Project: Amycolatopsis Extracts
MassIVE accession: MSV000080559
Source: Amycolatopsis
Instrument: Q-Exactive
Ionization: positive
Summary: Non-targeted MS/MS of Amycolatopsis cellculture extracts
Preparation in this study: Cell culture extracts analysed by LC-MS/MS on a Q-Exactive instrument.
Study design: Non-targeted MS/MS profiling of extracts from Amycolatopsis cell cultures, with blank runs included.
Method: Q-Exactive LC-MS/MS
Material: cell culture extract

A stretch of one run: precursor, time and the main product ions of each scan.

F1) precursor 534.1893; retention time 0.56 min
TOP [>50%]: 222.0439 369.1123
HIGH [15-50%]: 240.0544
MID [4-15%]: 178.0540 204.0329 267.0773 351.1018 387.1230
LOW [<4%]: 120.0809 166.0864 176.0383 183.0330 196.0644 203.0786 245.0603 324.0909

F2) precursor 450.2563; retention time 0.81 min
TOP [>50%]: 330.2133 450.2571
HIGH [15-50%]: 227.1391
MID [4-15%]: 112.0758 112.0871 181.1335 217.1296 249.1715 269.1616 271.1685 288.2029 295.1758 312.2046 337.1760 414.2349
LOW [<4%]: 84.0811 86.0967 98.0604 114.0913 114.1027 140.0818 153.1390 173.1400 175.1195 199.1193 216.1229 229.1552 232.1196 313.1869 355.1897

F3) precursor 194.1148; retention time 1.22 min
TOP [>50%]: 176.1184 194.1165
HIGH [15-50%]: 135.0441
MID [4-15%]: 176.0703
LOW [<4%]: 107.0494 141.9703 148.0760 170.9730 177.1139

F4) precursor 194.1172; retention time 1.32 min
TOP [>50%]: 176.1184 194.1160
HIGH [15-50%]: 135.0441
LOW [<4%]: 105.0702 107.0492 148.0758 170.9731 176.0706

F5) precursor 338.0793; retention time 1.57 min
TOP [>50%]: 253.0633 271.0738 297.0527 315.0632
HIGH [15-50%]: 269.0581 287.0683
MID [4-15%]: 141.9953 153.0660 227.0118 245.0216 267.0421 338.0786
LOW [<4%]: 125.0712 167.1182 179.1182 209.0010 224.9953 239.0480 240.9908 241.1154 243.0062 294.0897

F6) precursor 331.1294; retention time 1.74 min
TOP [>50%]: 331.1291
HIGH [15-50%]: 169.0763
MID [4-15%]: 128.0707 241.0974
LOW [<4%]: 86.0967 116.0707 156.1388 170.1541 188.1477 227.1393 241.1544 253.0975 271.1085 299.1956 313.2122

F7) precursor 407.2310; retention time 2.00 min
TOP [>50%]: 308.1576 407.2272
HIGH [15-50%]: 211.1055 323.1964
MID [4-15%]: 86.0965 164.1071 196.1332 210.1126 230.1388 353.2074 371.2180
LOW [<4%]: 81.0337 84.0811 128.1069 129.1023 135.0804 138.0528 168.1024 186.1125 194.1177 195.0741 212.1281 245.1859 258.1341 271.2018 277.1908 294.1422 305.1856 307.1731 325.2124 335.1957 389.2283

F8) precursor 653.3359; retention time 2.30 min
TOP [>50%]: 229.1548 280.1175
HIGH [15-50%]: 198.1122 313.1541 341.1499 343.1652 361.1762 371.1601 379.1864 389.1711
MID [4-15%]: 136.0756 150.0915 180.1025 214.0863 216.1232 226.0859 244.0973 244.1293 245.1318 263.1390 298.1287 315.1702 407.1819 569.2952 599.3087
LOW [<4%]: 107.0496 138.0553 160.0761 178.0860 235.1446 246.1120 262.1072 313.1178 397.1968 425.1888 471.2521

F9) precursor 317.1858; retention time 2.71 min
TOP [>50%]: 220.1335
HIGH [15-50%]: 174.1279
MID [4-15%]: 120.0808 317.1859

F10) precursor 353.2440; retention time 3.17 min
TOP [>50%]: 353.2442
HIGH [15-50%]: 281.2301
MID [4-15%]: 239.1754 280.2268
LOW [<4%]: 125.1073 136.1120 137.1160 237.1675 254.1741 255.1785

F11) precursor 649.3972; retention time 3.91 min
TOP [>50%]: 649.3963
HIGH [15-50%]: 178.1591
MID [4-15%]: 147.0443 166.1227 506.3376 552.3433
LOW [<4%]: 86.0967 89.0598 97.0649 116.0710 124.0749 133.0857 177.1125 194.1176 216.1023 229.1547 231.1114 280.2273 294.2432 389.2798 529.3706 534.3322 605.4073

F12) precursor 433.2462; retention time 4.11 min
TOP [>50%]: 200.0682 433.2490
HIGH [15-50%]: 156.0786 416.3161
MID [4-15%]: 143.0468 246.1852 256.1671
LOW [<4%]: 126.1278 140.1432 174.0892 234.1853 239.2124 240.2150 248.2018 256.2271 285.1936 302.2481 316.2635 415.3372
